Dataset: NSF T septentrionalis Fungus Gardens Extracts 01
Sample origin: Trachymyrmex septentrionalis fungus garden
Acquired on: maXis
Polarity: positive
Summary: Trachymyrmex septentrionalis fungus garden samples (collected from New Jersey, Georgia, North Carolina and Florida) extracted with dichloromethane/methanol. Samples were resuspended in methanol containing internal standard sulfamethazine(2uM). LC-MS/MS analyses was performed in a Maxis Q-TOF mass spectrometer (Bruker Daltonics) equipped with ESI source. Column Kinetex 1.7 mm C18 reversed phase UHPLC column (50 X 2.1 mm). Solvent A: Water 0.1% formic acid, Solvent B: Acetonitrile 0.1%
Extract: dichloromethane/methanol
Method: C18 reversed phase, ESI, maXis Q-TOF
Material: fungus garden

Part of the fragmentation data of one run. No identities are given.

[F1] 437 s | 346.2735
344.323	27
344.260	11
329.206	10
328.217	10
295.202	10
270.197	14
269.191	11
257.133	10
255.110	9
241.198	17
239.178	24
233.133	10
233.095	17
232.082	18
231.113	22
231.080	20
229.103	55
228.091	15
217.104	14
216.092	11
215.145	15
215.083	9
213.126	25
205.102	15
199.152	9
199.109	14
188.125	11
187.110	100

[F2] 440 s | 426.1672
424.250	8
346.256	7
346.090	11
345.090	21
344.089	100
330.079	8
329.077	41
317.095	11
316.092	18
301.084	17
300.071	10
299.067	21
283.163	6
263.011	8
262.010	67
259.176	12
249.090	9
246.999	39
236.009	7
235.011	12
234.014	88
231.083	9
220.008	12
219.127	6
219.005	40
218.036	8
207.002	8
177.104	7

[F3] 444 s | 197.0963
195.080	11
183.074	10
182.070	28
181.062	32
180.090	8
179.081	18
178.078	100
177.055	4

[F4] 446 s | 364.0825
364.083	87
362.383	12
348.279	9
348.176	19
345.210	9
341.125	10
288.031	8
286.035	80
283.263	21
262.122	9
260.020	58
257.224	9
256.087	8
245.093	15
236.200	100
233.086	12
231.079	16
230.103	10
229.097	13
217.103	10
215.086	12
207.120	10
205.101	26
197.096	10
195.087	8
181.062	15
168.983	11
166.986	13

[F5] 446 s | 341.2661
341.267	100
339.230	21
324.147	8
323.196	19
309.173	8
307.206	8
298.269	12
291.184	7
288.183	8
283.260	11
283.153	12
281.235	7
265.155	17
261.123	7
260.160	7
258.171	8
255.222	9
249.187	7
238.180	9
237.071	7
237.037	7
233.032	8
227.145	7
225.132	7
191.118	8
189.163	9
174.140	6
167.993	7

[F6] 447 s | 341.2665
341.264	100
326.217	17
325.214	38
323.190	17
321.237	11
311.248	13
310.170	11
306.190	12
303.184	11
298.274	17
297.171	12
288.151	10
280.351	10
269.191	9
259.252	11
250.159	13
237.165	14
226.167	10
221.225	11
221.126	11
206.100	10
202.126	9
201.129	15
199.121	11
187.109	10
185.140	10
175.096	10
167.990	23

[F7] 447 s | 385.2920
385.290	100
383.351	9
382.342	6
381.342	4
369.342	4
369.119	9
367.234	5
366.286	5
325.118	4
324.325	6
315.103	5
305.188	4
303.193	4
269.151	5
253.122	5
251.205	6
250.139	4
250.113	4
235.145	4
233.096	4
232.120	4
223.146	6
218.101	6
208.084	5
208.051	4
206.101	5
199.146	5
184.120	4

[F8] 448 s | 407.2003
407.199	20
405.332	30
404.328	26
390.278	20
365.265	15
329.204	18
329.160	18
324.269	15
303.135	100
279.213	14
275.071	23
270.108	16
268.164	16
259.151	27
251.107	100
245.175	17
245.095	26
239.097	28
225.126	21
225.081	19
223.159	19
215.137	16
207.119	16
204.086	17
198.094	14
193.099	18
192.145	20
189.123	15

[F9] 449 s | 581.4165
579.420	3
579.320	7
578.328	3
521.348	9
519.337	5
496.266	3
486.121	3
376.206	3
351.172	4
350.339	3
341.209	11
325.209	6
324.202	21
323.197	100
322.263	4
322.241	5
321.240	27
320.227	5
317.053	3
295.168	3
281.208	21
235.111	25
233.093	4
232.170	17
231.112	8
209.182	3
195.119	4
171.118	3

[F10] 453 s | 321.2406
317.144	100
305.192	21
304.176	21
303.242	23
301.262	29
299.134	40
283.279	28
278.197	31
274.129	21
264.187	22
263.177	19
259.150	20
257.230	20
241.162	23
234.147	23
233.162	19
228.089	22
224.124	18
221.099	19
214.909	17
201.166	23
198.136	24
197.125	27
193.098	18
191.175	24
187.146	22
185.152	25
185.129	24

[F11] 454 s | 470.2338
470.230	100
468.373	9
468.267	12
468.221	10
467.192	11
453.157	11
452.323	22
452.236	9
451.322	11
411.016	9
359.192	9
350.336	10
349.171	10
345.235	10
343.194	8
319.243	8
309.276	19
307.147	9
299.161	8
295.055	11
249.122	14
236.118	9
233.139	11
227.187	11
204.152	13
185.138	9
170.109	9
169.065	12

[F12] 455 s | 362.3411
362.344	100
333.118	17
330.139	20
315.114	20
283.280	22
280.265	19
263.235	20
257.017	20
250.158	27
247.116	19
245.237	22
245.096	58
238.167	19
234.101	52
233.124	19
233.094	56
232.125	19
232.089	21
231.117	18
229.099	48
227.188	21
224.044	23
220.118	23
215.084	38
205.097	27
187.153	28
185.134	23
173.132	18

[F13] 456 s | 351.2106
349.220	17
335.235	30
331.166	27
307.152	18
295.150	60
281.123	17
280.122	30
279.177	18
252.229	20
245.132	24
241.157	20
239.088	16
233.134	44
232.083	16
225.180	18
225.126	17
223.112	22
221.129	20
219.120	69
218.106	40
217.099	100
215.086	41
207.123	26
206.119	16
204.094	54
202.085	36
192.092	18
171.113	16

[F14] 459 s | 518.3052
516.357	18
515.363	25
500.387	13
477.338	15
473.247	17
416.237	14
415.246	72
414.244	100
391.270	18
391.210	24
370.129	20
336.191	53
326.244	15
311.191	16
310.175	65
287.140	20
277.105	16
272.116	18
254.109	21
249.086	15
240.081	14
233.133	20
232.086	21
231.113	17
228.100	22
190.067	14
188.199	22
188.144	31

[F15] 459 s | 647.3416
647.341	100
645.491	2
645.438	2
645.370	4
645.228	2
644.405	2
644.360	2
631.350	2
629.501	2
531.421	2
377.206	2
361.719	2
359.192	2
359.144	2
349.213	2
347.192	3
345.238	2
343.199	2
342.181	2
338.253	2
329.250	2
327.202	2
327.129	2
325.227	2
309.281	4
261.227	2
249.085	2
205.102	2

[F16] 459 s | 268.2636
254.102	21
251.178	21
249.194	20
241.199	35
240.186	18
226.170	18
225.161	31
225.136	25
215.143	19
212.151	30
211.148	57
207.118	29
201.123	30
199.151	22
199.114	17
195.115	100
193.098	32
192.094	21
187.110	61
185.133	62
185.095	37
183.115	71
182.131	25
182.069	18
181.095	20
179.083	20
171.080	19
165.071	29

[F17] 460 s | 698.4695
696.521	14
696.424	13
696.373	16
695.472	20
695.392	22
549.362	14
470.256	20
469.309	14
468.297	21
452.244	14
451.299	26
450.296	100
432.285	46
422.293	14
405.232	18
395.196	18
381.276	26
363.260	31
359.195	22
353.282	35
327.226	15
325.207	20
312.254	51
295.249	19
294.246	58
284.259	16
274.142	25
256.132	45

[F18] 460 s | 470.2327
470.232	100
468.363	21
468.308	10
395.208	13
377.204	23
366.327	15
359.196	23
354.150	12
347.214	12
345.194	10
344.238	10
341.175	27
335.156	19
324.222	16
319.224	14
285.120	10
249.137	14
241.122	13
234.147	12
232.085	11
231.112	17
219.050	10
215.173	11
208.125	12
202.094	14
201.171	11
189.071	11
172.119	12

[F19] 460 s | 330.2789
330.275	78
323.106	19
317.227	22
315.172	15
311.316	33
311.198	19
310.313	34
271.203	16
271.154	20
269.188	29
255.182	15
251.187	22
249.200	21
248.199	100
247.980	18
241.268	23
233.230	18
231.172	35
231.119	24
226.161	18
221.129	28
217.095	19
213.162	22
204.084	18
203.085	16
185.098	22
181.106	25
173.105	16

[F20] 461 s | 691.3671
691.366	100
689.460	3
689.385	2
688.412	2
672.318	2
612.302	1
608.295	1
591.435	3
589.433	1
571.414	3
421.166	1
402.327	2
391.225	1
391.201	2
389.162	1
387.172	1
386.239	2
382.252	1
367.219	1
348.287	2
345.242	1
337.222	1
326.214	2
325.214	3
310.286	2
306.243	1
245.117	1
233.139	1

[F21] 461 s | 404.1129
404.112	20
402.434	9
402.326	11
377.201	5
371.130	5
370.112	9
360.334	6
357.118	5
331.054	5
315.136	4
300.055	6
286.137	4
279.251	6
277.178	6
275.239	5
265.061	4
240.105	7
240.043	4
239.099	18
238.099	100
237.092	6
235.155	4
225.121	4
225.093	6
223.120	5
223.077	5
199.154	4
199.111	5

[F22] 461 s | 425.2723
425.272	100
423.130	6
422.376	6
422.123	2
406.370	2
386.121	2
318.143	2
317.049	2
304.227	2
287.118	2
285.223	2
274.990	2
273.090	2
258.113	2
257.148	2
243.113	2
238.163	2
234.078	2
232.054	2
227.103	2
224.122	3
216.049	5
210.094	2
191.085	2
187.141	2
187.110	2
183.112	2
178.048	2

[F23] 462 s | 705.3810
705.382	100
703.449	1
703.371	2
702.416	1
690.477	1
649.414	1
647.358	1
626.324	1
625.324	2
624.289	1
498.309	1
478.378	1
474.302	1
410.200	1
403.252	1
403.163	3
402.337	2
387.233	1
384.212	1
382.254	1
377.290	1
373.246	1
364.202	1
349.289	1
348.288	2
284.080	1
267.218	1
211.115	1

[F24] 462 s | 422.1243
422.123	100
420.361	39
419.340	6
419.186	11
400.143	5
306.187	6
299.102	6
298.128	5
298.089	26
296.328	6
283.214	5
283.139	6
281.196	5
256.142	31
255.137	34
254.159	7
254.131	11
241.123	8
240.179	5
239.144	7
239.118	11
225.092	6
220.132	6
217.052	6
214.061	6
209.065	5
193.103	6
165.093	14

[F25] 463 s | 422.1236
422.124	100
420.357	94
420.196	9
419.342	8
419.190	23
404.342	9
390.291	9
389.293	9
387.137	11
385.778	9
379.136	8
339.289	11
319.169	12
304.047	21
298.091	19
285.176	8
284.051	10
278.112	10
266.192	8
253.156	8
239.136	12
231.112	12
229.069	10
225.083	12
216.041	11
202.103	10
197.097	9
165.081	8

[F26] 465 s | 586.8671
585.350	100
585.288	42
584.370	49
502.373	25
409.259	32
376.188	29
375.162	31
335.204	28
325.208	34
308.203	27
307.106	29
303.185	63
300.249	32
290.682	32
283.210	25
280.233	25
277.216	39
261.151	27
257.227	51
247.103	32
245.090	25
229.096	48
215.137	29
205.193	27
205.108	50
197.135	29
175.148	31
174.100	28

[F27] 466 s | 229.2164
216.091	100
215.087	36
213.071	9
203.093	7
188.112	4
187.148	13

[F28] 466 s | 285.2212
285.224	55
283.206	14
267.218	9
257.263	9
257.228	22
250.171	7
244.180	36
243.174	100
239.190	10
233.130	7
225.978	9
225.160	22
223.143	22
221.158	13
215.171	7
212.151	16
209.139	11
201.203	11
199.143	9
199.111	13
197.188	12
197.062	10
187.150	50
187.116	8
185.131	13
181.102	17
175.143	29
173.094	14

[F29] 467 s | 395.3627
393.332	42
393.278	43
393.252	33
377.204	27
376.201	25
375.164	17
368.367	43
367.369	100
359.202	19
351.347	18
350.361	23
350.332	41
344.158	20
315.113	17
313.132	18
306.307	29
288.230	20
287.137	19
262.095	17
260.110	18
259.148	22
248.107	28
245.098	17
233.139	19
221.132	18
215.108	23
206.154	21
201.130	17

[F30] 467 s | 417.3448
417.344	100
415.277	2
415.232	3
414.280	4
395.216	2
376.221	2
371.753	2
368.134	2
363.134	2
359.186	3
343.236	2
339.297	4
311.127	3
309.260	2
304.192	4
274.170	2
251.139	2
244.102	2
238.040	2
233.129	4
230.107	3
226.073	3
225.126	2
223.144	2
222.042	3
221.092	3
217.107	2
203.143	3

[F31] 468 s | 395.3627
395.364	33
393.238	55
393.178	37
377.248	31
373.218	28
367.370	33
350.338	38
348.175	27
341.179	47
337.199	33
315.246	27
305.304	38
304.301	100
267.259	27
264.263	27
257.230	27
250.179	31
249.093	61
247.144	41
245.131	34
243.201	27
243.121	35
234.068	36
233.103	32
221.103	30
219.220	30
204.099	31
196.118	33

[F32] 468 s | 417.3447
417.345	100
415.295	16
414.402	9
399.204	9
395.200	6
372.320	8
359.201	7
357.126	6
352.109	7
338.282	9
333.332	7
332.167	9
306.243	6
297.228	10
296.086	7
291.180	9
273.087	8
272.162	7
254.074	6
221.211	8
219.169	8
201.162	7
199.153	8
199.114	7
197.130	7
189.048	7
187.044	8
181.101	10

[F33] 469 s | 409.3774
407.352	80
407.276	35
393.215	27
390.290	29
389.167	32
367.368	56
354.172	28
350.332	100
349.268	25
348.163	27
347.287	34
329.184	31
326.285	33
308.155	32
303.186	35
297.275	32
285.218	31
285.082	29
251.136	30
233.185	26
224.053	25
222.156	32
217.088	28
207.119	30
203.103	26
199.080	33
194.108	26
173.129	52

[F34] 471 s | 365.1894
349.254	17
345.225	13
332.145	15
331.140	16
327.232	15
327.118	13
316.124	17
309.163	12
305.244	27
285.010	12
279.112	24
259.244	45
258.234	12
247.144	39
235.143	17
233.133	54
232.125	19
232.092	17
231.116	100
230.107	27
219.114	24
218.108	25
217.099	39
215.081	34
207.115	12
203.080	21
189.073	13
179.090	12

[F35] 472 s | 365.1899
363.227	22
362.290	14
349.199	10
345.254	10
331.157	11
320.264	12
305.248	11
261.166	10
249.120	12
247.144	18
247.113	17
243.111	13
233.129	17
232.122	24
231.118	100
230.107	24
229.097	34
228.095	12
219.120	16
218.105	18
216.093	31
215.087	21
211.145	10
203.088	42
202.078	15
193.106	15
178.119	10
178.080	16

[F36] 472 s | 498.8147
497.270	100
496.394	37
496.337	50
496.297	39
496.261	63
496.207	38
483.271	26
478.248	27
361.166	24
349.121	31
306.279	27
285.164	27
261.090	37
249.136	25
235.148	28
234.136	25
233.097	28
231.112	30
231.083	28
224.216	38
223.050	24
219.117	27
218.108	32
210.088	25
207.124	33
205.104	26
203.087	25
193.104	33

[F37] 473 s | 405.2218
403.310	5
357.167	4
352.209	5
347.166	5
346.272	9
346.227	5
334.155	4
333.217	4
328.179	42
327.176	86
289.259	4
289.143	4
266.193	4
261.163	6
259.243	4
251.149	5
250.130	17
249.127	100
235.108	4
223.125	4
222.098	4
221.127	4
221.093	6
220.081	4
193.077	5
192.095	4
190.118	4
170.107	4

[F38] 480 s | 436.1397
436.138	100
434.379	37
434.340	4
419.260	6
374.129	5
359.101	5
352.300	6
337.257	4
317.129	5
304.040	8
301.120	5
292.219	4
285.078	5
284.075	27
283.063	6
271.073	11
270.066	18
269.157	7
266.158	6
241.117	4
235.157	5
228.122	4
227.113	5
227.052	5
226.997	4
215.127	4
197.134	4
183.116	5

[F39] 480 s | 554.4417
554.439	8
552.419	4
552.334	5
551.363	6
539.336	3
472.373	13
471.356	7
429.284	4
422.405	5
389.269	3
379.365	3
366.340	10
342.331	5
341.325	41
340.320	100
284.269	5
283.262	32
279.174	3
274.223	4
272.211	3
271.203	6
271.171	3
213.123	3
188.110	4
183.116	3
180.087	3
177.107	3
173.103	3

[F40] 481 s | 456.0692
454.348	3
454.310	2
453.315	2
376.305	2
312.991	12
291.081	6
290.088	19
289.083	94
273.058	5
272.057	33
257.103	6
256.100	12
255.094	27
229.083	3
228.084	5
227.064	4
209.001	9
208.009	10
207.004	100
194.006	4
192.999	4
191.994	14
182.006	12
181.000	7
179.993	25
176.043	3
175.030	2
174.022	2

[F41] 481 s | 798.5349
798.530	100
796.532	40
796.466	51
796.404	23
795.492	58
795.427	48
781.512	26
609.273	22
596.884	28
523.240	22
519.191	23
516.209	21
435.183	21
408.260	29
402.336	31
367.263	80
311.297	21
310.220	27
281.153	30
277.214	26
277.129	23
263.142	29
255.136	33
219.173	40
219.120	21
212.116	23
209.099	23
184.070	34

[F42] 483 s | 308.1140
308.115	100
296.133	5
289.195	7
280.179	6
278.121	7
262.096	5
251.181	6
250.169	8
233.135	6
231.104	5
228.230	5
217.101	5
215.087	6
215.057	5
210.181	6
197.136	5
194.124	8
194.038	5
193.097	7
191.137	5
190.063	8
178.030	7
177.110	6
176.149	5
169.995	6
168.994	24
168.035	10
167.994	94

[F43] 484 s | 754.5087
754.509	78
752.553	28
752.437	30
751.425	32
750.545	29
734.465	26
712.969	22
711.955	88
576.015	23
433.208	26
431.193	50
411.281	31
397.182	28
389.186	35
388.184	34
377.307	49
368.267	30
367.267	53
366.281	26
361.185	35
345.160	30
255.137	54
238.131	31
237.125	50
219.178	38
209.095	28
184.075	100
181.102	30

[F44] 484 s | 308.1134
306.277	38
306.226	34
285.082	48
279.113	46
261.163	40
260.233	35
249.122	30
248.071	34
237.158	39
236.163	39
231.101	45
230.098	39
213.158	33
213.130	44
213.086	29
211.152	38
209.128	36
208.124	27
204.178	29
203.181	27
203.086	53
197.129	43
195.140	34
191.178	33
191.076	43
187.114	27
178.165	36
167.992	100

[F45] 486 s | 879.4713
879.469	100
877.583	1
877.490	2
876.560	1
819.436	1
621.375	1
539.256	1
535.215	1
519.249	1
517.208	1
515.330	1
509.224	1
507.226	2
504.325	1
501.314	1
465.228	1
448.338	1
431.211	1
409.212	1
397.192	1
380.347	1
369.225	1
353.211	1
353.150	1
270.097	1
260.110	1
205.061	1
195.112	1

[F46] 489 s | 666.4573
666.460	57
664.453	34
664.413	18
664.368	43
663.499	16
663.467	16
663.417	28
663.352	47
651.446	32
650.450	100
647.457	16
632.440	24
584.296	17
582.328	23
383.269	16
369.309	15
368.257	25
367.262	31
365.237	18
361.257	15
331.219	17
255.137	57
237.129	20
233.192	22
221.137	17
219.173	32
211.113	24
209.096	16

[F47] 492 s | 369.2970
369.297	100
367.292	2
351.268	3
312.148	8
311.145	17
310.307	3
290.285	3
290.114	2
286.171	2
270.277	4
241.093	3
233.094	7
232.111	2
229.175	3
229.093	2
225.129	2
220.181	5
219.174	22
218.072	5
216.093	4
215.177	2
215.088	7
208.118	2
204.093	3
203.148	4
199.110	2
191.090	3
185.098	4

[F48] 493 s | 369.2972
369.298	100
354.216	2
350.171	2
339.225	2
327.077	2
323.134	2
312.152	4
311.144	14
293.132	3
283.203	2
271.116	2
267.174	2
258.103	3
251.073	3
250.131	2
243.084	2
236.116	2
233.098	8
229.234	2
219.179	5
215.087	4
213.114	2
205.103	3
204.084	2
199.113	2
197.135	2
194.120	2
183.123	2

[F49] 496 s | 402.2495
402.245	15
400.269	13
399.236	8
382.298	8
342.277	10
309.300	15
308.293	100
299.233	8
298.239	9
297.222	38
279.216	24
275.085	8
266.124	10
263.238	15
253.198	10
246.231	11
245.226	18
240.234	9
239.177	10
237.150	15
229.159	9
217.191	8
216.136	11
212.200	17
199.161	9
199.050	22
185.133	8
171.135	9

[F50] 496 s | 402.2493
402.249	14
400.389	31
342.286	17
309.301	17
308.293	100
301.202	9
297.227	22
297.161	9
279.213	27
269.224	12
266.170	7
263.238	25
256.047	7
252.235	13
245.227	18
241.163	7
238.153	7
236.144	7
224.185	9
222.126	11
209.131	10
199.054	12
198.184	8
195.119	8
193.094	8
182.154	7
173.135	8
171.138	10

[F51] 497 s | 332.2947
332.297	100
316.224	15
316.112	16
315.204	16
288.144	17
285.116	14
276.129	23
266.022	16
263.160	17
261.179	17
261.161	20
259.118	17
258.139	15
245.130	18
239.181	17
233.144	14
222.111	19
221.176	27
221.138	14
220.172	34
219.120	16
217.106	18
215.146	18
204.184	17
202.163	14
193.166	17
181.098	16
175.109	18
